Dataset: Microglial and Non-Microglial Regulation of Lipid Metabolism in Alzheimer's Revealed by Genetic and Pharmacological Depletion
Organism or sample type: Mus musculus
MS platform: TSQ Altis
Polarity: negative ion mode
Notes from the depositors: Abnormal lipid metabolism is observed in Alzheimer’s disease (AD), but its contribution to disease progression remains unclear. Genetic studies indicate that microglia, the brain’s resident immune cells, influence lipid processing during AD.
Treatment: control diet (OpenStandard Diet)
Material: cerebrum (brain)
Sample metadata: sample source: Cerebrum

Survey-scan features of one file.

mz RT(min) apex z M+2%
779.7 0.08 1.2e5 - -
892.3 0.08 8.9e4 - -
612.7 0.08 7.4e4 - -
716.9 0.08 6.8e4 - -
535.3 0.08 6.6e4 - -
601.9 0.08 6.4e4 - -
894.6 0.08 6.0e4 - -
692.5 0.08 4.9e4 - -
915.1 0.08 4.5e4 - -
994.7 0.08 4.3e4 - -
525.4 0.09 8.5e4 - -
874.7 0.09 8.1e4 1 -
604.0 0.09 7.2e4 - -
919.5 0.09 6.7e4 - -
672.7 0.09 6.3e4 - -
661.7 0.09 6.0e4 - -
651.1 0.09 5.1e4 - -
787.2 0.09 4.6e4 - -
933.8 0.09 4.3e4 - -
872.0 0.09 3.4e4 - -
953.8 0.09 3.1e4 - -
580.7 0.10 1.0e5 - -
698.6 0.10 7.7e4 - -
595.6 0.10 6.8e4 - -
906.3 0.10 6.7e4 - -
843.5 0.10 6.6e4 - -
827.5 0.10 6.4e4 - -
615.2 0.10 5.4e4 - -
990.2 0.10 4.0e4 - -
973.2 0.10 3.5e4 - -
548.9 0.11 1.2e5 - -
758.3 0.11 1.1e5 - -
732.8 0.11 9.0e4 - -
977.3 0.11 6.6e4 - -
899.9 0.11 6.5e4 1 -
508.2 0.11 5.9e4 - -
618.3 0.11 5.2e4 - -
931.9 0.11 4.5e4 - -
660.1 0.12 9.3e4 - -
731.1 0.12 7.5e4 - -
